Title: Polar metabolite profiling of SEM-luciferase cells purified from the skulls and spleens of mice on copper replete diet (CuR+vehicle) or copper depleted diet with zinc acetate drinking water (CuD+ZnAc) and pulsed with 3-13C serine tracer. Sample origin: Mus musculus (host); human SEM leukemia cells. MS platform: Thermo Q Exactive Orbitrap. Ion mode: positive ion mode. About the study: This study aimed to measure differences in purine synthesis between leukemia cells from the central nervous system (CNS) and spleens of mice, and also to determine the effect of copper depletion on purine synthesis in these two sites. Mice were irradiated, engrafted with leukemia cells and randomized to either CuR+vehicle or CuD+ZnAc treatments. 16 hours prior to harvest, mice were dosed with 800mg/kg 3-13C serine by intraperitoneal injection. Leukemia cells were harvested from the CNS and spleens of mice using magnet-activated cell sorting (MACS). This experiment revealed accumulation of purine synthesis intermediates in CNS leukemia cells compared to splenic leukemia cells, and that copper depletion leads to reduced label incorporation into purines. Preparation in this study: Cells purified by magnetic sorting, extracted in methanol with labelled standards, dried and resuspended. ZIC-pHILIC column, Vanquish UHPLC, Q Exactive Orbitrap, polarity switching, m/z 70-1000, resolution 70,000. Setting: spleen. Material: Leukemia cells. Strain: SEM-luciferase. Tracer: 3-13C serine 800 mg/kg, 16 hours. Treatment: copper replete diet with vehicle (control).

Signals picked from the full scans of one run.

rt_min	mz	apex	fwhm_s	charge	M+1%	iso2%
0.11	71.939	9.7e5	6	-	-	-
0.17	240.155	1.4e5	20	-	-	-
0.17	74.098	1.4e5	21	-	-	-
0.19	71.938	9.0e5	7	-	-	-
0.21	296.247	1.0e5	13	-	-	-
0.21	290.242	1.0e5	23	-	-	-
0.23	309.215	1.1e5	15	-	-	-
0.23	267.188	1.1e5	89	-	-	-
0.23	149.013	1.0e5	19	-	-	-
0.23	220.130	1.0e5	21	-	-	-
0.27	258.199	1.1e5	12	-	-	-
0.33	225.193	9.9e4	11	-	-	-
0.35	765.544	1.1e5	20	-	-	-
0.37	472.333	1.1e5	46	-	-	-
0.37	299.150	1.0e5	29	-	-	-
0.43	170.092	1.1e5	6	-	-	-
0.45	85.076	9.4e5	5	-	-	-
0.45	98.071	6.5e5	5	-	-	-
0.45	103.086	3.8e5	4	-	-	-
0.45	341.300	1.9e5	42	-	-	-
0.45	452.368	1.0e5	45	-	-	-
0.45	272.214	9.7e4	15	-	-	-
0.47	340.866	1.2e5	66	-	-	-
0.47	196.096	1.0e5	78	-	-	-
0.47	124.112	1.0e5	74	-	-	-
0.49	71.938	1.0e6	15	-	-	-
0.51	234.913	3.4e5	94	-	-	-
0.51	313.273	1.6e5	23	-	-	-
0.52	647.351	1.1e5	26	-	-	-
0.54	476.277	9.6e4	57	-	-	-
0.56	85.076	7.9e5	8	-	-	-
0.56	103.086	2.9e5	11	-	-	-
0.56	99.091	1.1e5	15	-	-	-
0.58	165.113	2.9e5	19	-	-	-
0.58	133.079	9.6e4	18	-	-	-
0.60	101.071	1.1e6	8	-	-	-
0.60	97.076	1.0e6	6	-	-	-
0.60	98.071	9.5e5	8	-	-	-
0.60	122.071	9.4e5	7	-	-	-
0.60	140.081	8.9e5	7	-	-	-
0.60	137.082	8.8e5	7	-	-	-
0.60	136.086	6.6e5	7	-	-	-
0.60	154.097	6.1e5	8	-	-	-
0.60	151.097	5.2e5	7	-	-	-
0.60	125.070	5.2e5	75	-	-	-
0.60	117.065	4.9e5	7	-	-	-
0.60	115.086	4.6e5	7	-	-	-
0.60	179.092	4.4e5	9	-	-	-
0.60	166.097	4.3e5	7	-	-	-
0.60	152.081	4.3e5	9	-	-	-
0.60	163.097	4.2e5	8	-	-	-
0.60	127.086	3.9e5	7	-	-	-
0.60	193.108	3.9e5	9	-	-	-
0.60	145.097	3.9e5	7	-	-	-
0.60	110.071	3.6e5	8	-	-	-
0.60	155.092	3.5e5	11	-	-	-
0.60	175.097	3.5e5	9	-	-	-
0.60	126.102	3.3e5	14	-	-	-
0.60	207.122	3.2e5	9	-	-	-
0.60	156.076	3.0e5	6	-	-	-
0.60	149.081	2.9e5	11	-	-	-
0.60	138.066	2.9e5	8	-	-	-
0.60	138.102	2.7e5	11	-	-	-
0.60	139.086	2.6e5	12	-	-	-
0.60	142.097	2.4e5	8	-	-	-
0.60	143.081	2.2e5	11	-	-	-
0.60	114.066	1.8e5	35	-	-	-
0.60	99.055	1.6e5	19	-	-	-
0.60	86.060	1.4e5	8	-	-	-
0.60	504.330	1.4e5	63	-	-	-
0.60	517.322	1.0e5	12	-	-	-
0.62	651.437	1.0e5	36	-	-	-
0.68	278.238	2.7e5	49	-	-	-
0.70	71.938	1.1e6	32	-	-	-
0.70	300.205	1.3e5	82	-	-	-
0.70	282.106	1.1e5	57	-	-	-
0.70	299.062	1.1e5	12	-	-	-
0.72	302.221	1.0e5	20	-	-	-
0.76	403.331	1.2e5	35	-	-	-
0.76	814.431	1.0e5	15	-	-	-
0.76	137.065	1.0e5	41	-	-	-
0.76	225.193	9.7e4	18	-	-	-
0.78	71.939	1.3e6	32	-	-	-
0.82	85.076	1.4e6	7	-	-	-
0.84	290.231	1.0e5	28	-	-	-
0.88	72.162	1.1e5	87	-	-	-
0.88	258.199	1.1e5	27	-	-	-
0.88	282.269	1.1e5	23	-	-	-
0.88	183.137	9.8e4	26	-	-	-
0.90	256.169	1.2e5	59	-	-	-
0.92	164.143	1.1e5	82	-	-	-
0.92	180.174	9.7e4	14	-	-	-
0.93	483.379	1.1e5	18	-	-	-
0.95	119.081	5.0e5	12	-	-	-
0.95	126.102	4.4e5	8	-	-	-
0.95	153.113	1.9e5	14	-	-	-
0.95	138.102	1.4e5	15	-	-	-
0.95	143.081	1.1e5	12	-	-	-
0.95	156.076	9.7e4	9	-	-	-
0.97	270.235	1.0e5	26	-	-	-
